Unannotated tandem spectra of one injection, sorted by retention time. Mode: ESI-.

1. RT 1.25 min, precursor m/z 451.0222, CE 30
59.014 34
61.988 30
171.006 35
171.214 18
233.217 20
284.976 79
326.056 22
358.994 91
433.017 100
451.027 19

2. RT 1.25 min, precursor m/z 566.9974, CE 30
61.988 79
209.234 39
284.976 34
344.942 50
418.959 92
519.332 49
550.968 46
567.001 100

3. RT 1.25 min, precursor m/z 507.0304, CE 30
61.988 9
121.030 14
284.974 100
446.770 3
489.022 5
498.707 4

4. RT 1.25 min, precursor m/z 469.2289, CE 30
51.054 34
59.014 100
61.988 63
102.110 35
109.855 35
183.905 41

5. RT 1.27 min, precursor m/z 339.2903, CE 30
339.207 22
339.251 39
339.295 100
644.755 12
898.149 13
1152.038 11
4706.497 17

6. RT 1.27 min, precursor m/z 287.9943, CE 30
59.014 100
129.092 15
228.978 8

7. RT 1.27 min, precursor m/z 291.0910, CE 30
59.014 80
73.977 40
104.927 34
186.187 40
226.246 40
291.092 100

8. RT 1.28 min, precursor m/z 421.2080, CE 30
59.014 58
80.965 100
100.991 32
140.061 30
256.850 34
367.088 60
403.840 35
410.100 33

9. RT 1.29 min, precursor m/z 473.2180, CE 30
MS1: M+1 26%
59.014 100

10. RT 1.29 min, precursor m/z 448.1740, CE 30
57.947 3
60.062 3
61.988 100
152.996 4
171.007 3
177.784 3
225.008 15
226.009 10
227.005 4
295.188 3
337.310 4

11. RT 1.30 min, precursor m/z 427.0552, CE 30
53.001 20
59.014 49
76.873 25
96.080 22
191.928 21
367.090 60
379.117 21
427.057 100

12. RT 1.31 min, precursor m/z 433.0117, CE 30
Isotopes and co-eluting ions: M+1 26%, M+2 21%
59.014 16
214.997 3
284.974 100
342.960 3
357.016 4
416.979 11
433.012 51

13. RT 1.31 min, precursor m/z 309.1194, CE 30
59.014 100
158.035 18
171.799 17
187.217 16
291.092 54
291.196 19

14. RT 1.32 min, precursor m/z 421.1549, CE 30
57.035 34
59.014 37
83.014 31
99.045 31
113.061 30
205.783 29
367.090 100
367.370 29

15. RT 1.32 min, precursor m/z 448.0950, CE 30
59.014 8
61.988 100
153.165 3
225.008 13
226.009 11
237.156 2
246.123 3
335.987 3

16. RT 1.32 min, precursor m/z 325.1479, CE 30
115.075 19
139.077 23
177.095 100

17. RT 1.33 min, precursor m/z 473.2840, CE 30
59.014 100
87.009 3
473.284 8

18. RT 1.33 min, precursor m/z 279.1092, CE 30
59.014 86
60.937 82
109.033 87
179.135 81
195.185 100
265.067 93

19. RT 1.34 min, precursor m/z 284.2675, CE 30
52.013 9
59.014 13
79.995 7
217.988 8
284.268 100

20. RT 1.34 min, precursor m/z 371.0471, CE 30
59.014 36
74.963 10
143.072 13
353.037 100

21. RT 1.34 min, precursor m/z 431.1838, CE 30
58.980 33
59.014 100
87.009 51
90.117 30
103.892 27
353.037 81

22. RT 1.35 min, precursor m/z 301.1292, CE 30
59.014 100
87.009 51
128.852 33
129.055 36
141.092 40
200.015 33
301.127 81

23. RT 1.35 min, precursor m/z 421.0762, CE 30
59.014 63
80.965 37
293.073 34
299.291 30
367.091 100

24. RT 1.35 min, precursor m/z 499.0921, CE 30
59.014 13
61.988 10
68.996 15
78.959 33
111.937 6
112.985 100
152.996 30
171.007 39
289.683 7
340.330 7
424.224 8

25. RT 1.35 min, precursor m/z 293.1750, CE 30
59.014 100
217.072 4
233.104 82
234.105 4

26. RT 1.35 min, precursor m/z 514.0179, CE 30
59.014 20
60.035 14
60.906 14
61.988 100
184.094 13
223.180 14
420.216 17

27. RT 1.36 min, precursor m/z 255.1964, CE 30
173.046 9
255.197 100

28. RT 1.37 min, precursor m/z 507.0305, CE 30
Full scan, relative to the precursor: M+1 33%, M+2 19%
61.988 10
91.097 6
98.934 5
121.030 13
234.103 6
235.174 6
279.995 6
284.975 100
285.974 9
330.829 6
386.169 6

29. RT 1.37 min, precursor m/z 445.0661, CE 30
59.014 100
75.994 2
149.807 2
284.975 5
353.040 2
355.168 45
385.178 23
427.058 11

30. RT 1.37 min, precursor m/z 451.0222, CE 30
57.035 37
61.988 100
123.123 41
190.955 39
301.118 44
433.013 48

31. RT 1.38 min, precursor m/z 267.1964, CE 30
132.044 18
267.197 100

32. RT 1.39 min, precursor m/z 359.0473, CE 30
59.014 100
87.009 4
173.963 3
299.027 38

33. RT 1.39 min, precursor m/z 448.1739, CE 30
61.988 100
170.199 4
225.008 30
226.008 29
437.399 4

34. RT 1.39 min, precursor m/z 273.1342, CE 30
56.923 27
59.014 95
87.009 54
213.078 88
273.136 100

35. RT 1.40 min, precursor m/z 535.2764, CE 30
57.035 49
59.014 100
61.944 62
115.022 54
121.030 61

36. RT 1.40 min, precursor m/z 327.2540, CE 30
59.014 68
99.991 34
179.825 30
327.257 100

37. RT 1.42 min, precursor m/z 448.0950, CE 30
50.087 5
61.988 100
76.697 5
125.818 5
225.008 21
226.009 15

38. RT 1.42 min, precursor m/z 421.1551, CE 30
59.014 76
70.048 40
80.965 45
367.089 100

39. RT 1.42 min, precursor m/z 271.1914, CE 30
59.014 95
87.009 78
183.104 100
211.245 48
271.195 100

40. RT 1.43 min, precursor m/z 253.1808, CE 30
209.155 100
253.183 42

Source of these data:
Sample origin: Caenorhabditis elegans
MS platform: Thermo Orbitrap ID-X Tribrid
Sample: medium: NGM plates with OP50, 51 mM NaCl; genotype: wild type; time: day 1 adult; method: negative mode lipidomics, C18; material: whole worms (day 1 adults); sample source: C.Elegans tissue
Data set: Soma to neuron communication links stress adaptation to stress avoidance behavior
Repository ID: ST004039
